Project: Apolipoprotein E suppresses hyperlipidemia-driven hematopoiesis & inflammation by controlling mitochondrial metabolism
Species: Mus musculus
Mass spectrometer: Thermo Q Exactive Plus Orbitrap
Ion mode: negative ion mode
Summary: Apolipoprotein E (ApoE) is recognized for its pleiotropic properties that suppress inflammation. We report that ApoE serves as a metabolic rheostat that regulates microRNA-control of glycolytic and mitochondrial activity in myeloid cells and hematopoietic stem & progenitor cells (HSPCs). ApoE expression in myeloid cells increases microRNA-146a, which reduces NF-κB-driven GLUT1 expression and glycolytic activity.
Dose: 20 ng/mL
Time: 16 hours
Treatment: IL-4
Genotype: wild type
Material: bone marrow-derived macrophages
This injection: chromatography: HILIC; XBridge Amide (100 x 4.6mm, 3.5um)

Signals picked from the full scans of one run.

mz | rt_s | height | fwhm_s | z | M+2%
193.0325 | 397 | 1.1e5 | 17 | - | -
107.0216 | 397 | 7.8e4 | 15 | - | -
284.0413 | 397 | 4.8e4 | 20 | - | -
253.0755 | 399 | 1.1e6 | 14 | 1 | -
178.0513 | 399 | 7.8e5 | 17 | 1 | -
159.9395 | 399 | 5.0e5 | 20 | - | -
271.1190 | 399 | 3.0e5 | 17 | - | -
161.9359 | 399 | 2.1e5 | 19 | - | -
172.0281 | 399 | 1.9e5 | 12 | - | -
178.0183 | 399 | 1.8e5 | 12 | - | -
309.1020 | 399 | 1.6e5 | 39 | - | -
231.0663 | 399 | 1.2e5 | 14 | - | -
321.1385 | 399 | 1.1e5 | 13 | - | -
147.0280 | 399 | 7.6e4 | 12 | - | -
224.0092 | 399 | 6.8e4 | 14 | - | -
135.9454 | 399 | 6.7e4 | 12 | - | -
144.0458 | 399 | 6.7e4 | 17 | - | -
261.0770 | 399 | 6.3e4 | 14 | - | -
258.9757 | 399 | 5.6e4 | 15 | - | -
156.9449 | 399 | 5.6e4 | 20 | - | -
233.0455 | 400 | 9.5e5 | 14 | - | -
165.0386 | 400 | 8.5e5 | 15 | - | -
257.1398 | 400 | 7.6e5 | 20 | 1 | -
131.0138 | 400 | 5.4e5 | 12 | - | -
175.0208 | 400 | 3.5e5 | 12 | - | -
164.0423 | 400 | 3.5e5 | 15 | - | -
137.9914 | 400 | 3.3e5 | 19 | - | -
103.0245 | 400 | 3.0e5 | 14 | - | -
173.0244 | 400 | 2.5e5 | 10 | - | -
191.0350 | 400 | 2.4e5 | 14 | - | -
208.9912 | 400 | 1.7e5 | 26 | - | -
165.0196 | 400 | 1.5e5 | 25 | - | -
190.0385 | 400 | 1.5e5 | 12 | - | -
231.0528 | 400 | 1.5e5 | 12 | - | -
199.0090 | 400 | 1.4e5 | 19 | - | -
204.9427 | 400 | 1.4e5 | 20 | - | -
196.0289 | 400 | 1.3e5 | 10 | - | -
373.0813 | 400 | 9.8e4 | 19 | - | -
230.0700 | 400 | 9.6e4 | 12 | - | -
137.9871 | 400 | 9.5e4 | 15 | - | -
297.0051 | 400 | 9.5e4 | 14 | - | -
149.0244 | 400 | 8.7e4 | 12 | - | -
221.0321 | 400 | 8.2e4 | 7 | - | -
307.1224 | 400 | 6.7e4 | 12 | - | -
315.1454 | 400 | 6.5e4 | 27 | - | -
120.9772 | 400 | 6.3e4 | 20 | - | -
263.0348 | 402 | 1.2e6 | 8 | - | -
261.0420 | 402 | 8.4e5 | 10 | - | -
232.0492 | 402 | 5.9e5 | 12 | - | -
285.1347 | 402 | 5.7e5 | 15 | 1 | -
164.9842 | 402 | 5.0e5 | 24 | - | -
174.0245 | 402 | 3.3e5 | 12 | - | -
216.0388 | 402 | 3.0e5 | 8 | - | -
161.8425 | 402 | 2.6e5 | 15 | - | -
260.0456 | 402 | 2.4e5 | 12 | - | -
203.0350 | 402 | 2.3e5 | 14 | - | -
306.0458 | 402 | 2.3e5 | 10 | - | -
307.0419 | 402 | 1.7e5 | 12 | - | -
225.0055 | 402 | 1.6e5 | 15 | - | -
305.0491 | 402 | 1.4e5 | 12 | - | -
252.9981 | 402 | 1.3e5 | 17 | - | -
235.0418 | 402 | 1.3e5 | 10 | - | -
252.0018 | 402 | 1.2e5 | 15 | - | -
192.0350 | 402 | 1.0e5 | 12 | - | -
234.0451 | 402 | 9.1e4 | 10 | - | -
296.0090 | 402 | 9.1e4 | 12 | - | -
317.1419 | 402 | 9.1e4 | 17 | - | -
349.0366 | 402 | 8.0e4 | 7 | - | -
220.0357 | 402 | 7.7e4 | 8 | - | -
115.0210 | 402 | 7.5e4 | 19 | - | -
304.0528 | 402 | 7.5e4 | 10 | - | -
373.1511 | 402 | 7.2e4 | 19 | - | -
303.1241 | 402 | 6.2e4 | 10 | - | -
163.0616 | 402 | 5.7e4 | 31 | - | -
220.9964 | 402 | 5.2e4 | 32 | - | -
168.8325 | 404 | 1.1e6 | 15 | - | -
103.0401 | 404 | 4.7e5 | 15 | - | -
159.8455 | 404 | 3.0e5 | 15 | - | -
169.8315 | 404 | 2.2e5 | 14 | - | -
170.8296 | 404 | 1.8e5 | 7 | - | -
202.0388 | 404 | 1.3e5 | 15 | - | -
217.0505 | 404 | 1.1e5 | 12 | - | -
173.0282 | 404 | 1.1e5 | 12 | - | -
139.9874 | 404 | 8.1e4 | 19 | - | -
321.1019 | 404 | 6.3e4 | 9 | - | -
148.0281 | 404 | 6.2e4 | 12 | - | -
303.2334 | 404 | 5.7e4 | 48 | - | -
120.0352 | 406 | 8.2e5 | 22 | - | -
325.1451 | 406 | 1.8e5 | 20 | - | -
247.0613 | 406 | 1.3e5 | 14 | - | -
207.9949 | 406 | 1.3e5 | 22 | - | -
216.0544 | 406 | 6.3e4 | 7 | - | -
259.0612 | 406 | 5.9e4 | 10 | - | -
160.8423 | 407 | 1.3e6 | 10 | - | -
139.9978 | 407 | 1.0e6 | 12 | - | -
162.8397 | 407 | 9.9e5 | 15 | - | -
132.9004 | 407 | 7.7e5 | 7 | - | -
132.8681 | 407 | 6.8e5 | 29 | - | -
168.0669 | 407 | 6.4e5 | 17 | 1 | -
273.1458 | 407 | 5.7e5 | 8 | - | -
137.8921 | 407 | 5.5e5 | 7 | - | -
197.8082 | 407 | 3.3e5 | 7 | - | -
217.0117 | 407 | 3.2e5 | 113 | - | -
225.0442 | 407 | 3.0e5 | 7 | - | -
195.8112 | 407 | 2.8e5 | 5 | - | -
180.8599 | 407 | 2.7e5 | 9 | - | -
176.0391 | 407 | 2.6e5 | 7 | - | -
257.1762 | 407 | 2.4e5 | 20 | - | -
243.1605 | 407 | 2.4e5 | 19 | - | -
178.8594 | 407 | 2.3e5 | 9 | - | -
129.0195 | 407 | 2.1e5 | 24 | - | -
315.1819 | 407 | 2.1e5 | 8 | - | -
225.9997 | 407 | 2.0e5 | 8 | - | -
155.9114 | 407 | 2.0e5 | 10 | - | -
188.0932 | 407 | 2.0e5 | 8 | - | -
153.8688 | 407 | 2.0e5 | 7 | - | -
177.8603 | 407 | 2.0e5 | 9 | - | -
176.9813 | 407 | 2.0e5 | 16 | - | -
301.1662 | 407 | 1.9e5 | 7 | - | -
174.8612 | 407 | 1.8e5 | 9 | - | -
287.1503 | 407 | 1.6e5 | 10 | - | -
181.0509 | 407 | 1.6e5 | 17 | - | -
357.1564 | 407 | 1.6e5 | 7 | - | -
199.8052 | 407 | 1.5e5 | 7 | - | -
157.9085 | 407 | 1.4e5 | 5 | - | -
219.0085 | 407 | 1.4e5 | 15 | - | -
182.8618 | 407 | 1.3e5 | 7 | - | -
284.0052 | 407 | 1.2e5 | 10 | - | -
168.8579 | 407 | 1.2e5 | 7 | - | -
357.0624 | 407 | 1.2e5 | 10 | - | -
179.8607 | 407 | 1.1e5 | 5 | - | -
139.0014 | 407 | 1.1e5 | 12 | - | -
423.1244 | 407 | 1.0e5 | 5 | - | -
182.8569 | 407 | 1.0e5 | 7 | - | -
178.9786 | 407 | 1.0e5 | 10 | - | -
309.1225 | 407 | 9.8e4 | 7 | - | -
239.1057 | 407 | 9.7e4 | 48 | - | -
246.0647 | 407 | 9.5e4 | 12 | - | -
237.0539 | 407 | 8.9e4 | 27 | - | -
216.0149 | 407 | 7.6e4 | 24 | - | -
186.1139 | 407 | 7.5e4 | 32 | - | -
199.0010 | 407 | 7.0e4 | 29 | - | -
150.0563 | 407 | 6.3e4 | 17 | - | -
158.8470 | 407 | 5.3e4 | 22 | - | -
110.8991 | 409 | 1.4e6 | 7 | - | -
200.9610 | 409 | 9.6e5 | 12 | 1 | 33
116.9727 | 409 | 9.4e5 | 19 | - | -
132.9466 | 409 | 4.6e5 | 24 | - | -
192.9589 | 409 | 2.5e5 | 16 | - | -
218.9714 | 409 | 2.1e5 | 12 | - | -
152.9369 | 409 | 2.1e5 | 33 | - | -
154.9340 | 409 | 1.5e5 | 35 | - | -
278.9382 | 409 | 1.3e5 | 45 | - | -
152.8840 | 409 | 1.1e5 | 9 | - | -
166.8609 | 409 | 1.1e5 | 9 | - | -
286.9685 | 409 | 9.1e4 | 33 | - | -
182.8347 | 409 | 8.5e4 | 7 | - | -
194.9560 | 409 | 8.1e4 | 10 | - | -
285.9722 | 409 | 6.1e4 | 33 | - | -
203.9464 | 409 | 5.7e4 | 19 | - | -
194.9062 | 409 | 5.0e4 | 10 | - | -
244.9679 | 409 | 4.9e4 | 12 | - | -
199.9646 | 411 | 4.6e5 | 14 | - | -
118.9697 | 411 | 2.5e5 | 77 | - | -
217.9751 | 411 | 9.4e4 | 10 | - | -
198.9682 | 411 | 6.7e4 | 9 | - | -
173.9682 | 412 | 8.5e5 | 14 | - | -
168.9144 | 412 | 1.6e5 | 28 | - | -
170.9115 | 412 | 9.3e4 | 37 | - | -
277.9419 | 412 | 7.2e4 | 45 | - | -
266.9978 | 412 | 5.9e4 | 9 | - | -
132.8866 | 414 | 6.7e5 | 24 | 1 | 16
96.9221 | 414 | 2.2e5 | 42 | - | -
129.8931 | 414 | 2.0e5 | 21 | - | -
133.0526 | 414 | 9.5e4 | 31 | - | -
173.0045 | 416 | 3.5e5 | 33 | - | -
112.8962 | 416 | 2.1e5 | 37 | - | -
204.0435 | 416 | 1.3e5 | 17 | - | -
148.8640 | 416 | 1.3e5 | 45 | - | -
175.0015 | 416 | 1.2e5 | 47 | - | -
195.0107 | 416 | 6.5e4 | 16 | - | -
524.2439 | 416 | 6.2e4 | 7 | - | -
193.0136 | 418 | 1.7e5 | 16 | - | -
114.0310 | 418 | 4.8e4 | 16 | - | -
526.1659 | 423 | 4.8e4 | 7 | - | -
139.9848 | 425 | 1.1e5 | 23 | - | -
185.0225 | 425 | 5.3e4 | 21 | - | -
94.9252 | 430 | 1.1e6 | 9 | - | -
115.0402 | 432 | 5.5e5 | 31 | 1 | -
157.0276 | 433 | 1.3e5 | 18 | - | -
98.9840 | 435 | 1.5e5 | 50 | - | -
252.9419 | 437 | 5.8e5 | 49 | - | -
203.0829 | 437 | 1.1e5 | 16 | - | -
241.9652 | 437 | 4.7e4 | 49 | - | -
258.9756 | 439 | 8.9e4 | 29 | - | -
151.0264 | 442 | 1.2e5 | 17 | - | -
273.1459 | 442 | 6.2e4 | 11 | - | -
164.0720 | 444 | 9.5e5 | 17 | 1 | -
198.9546 | 444 | 6.5e5 | 31 | - | -
197.9582 | 444 | 1.7e5 | 31 | - | -
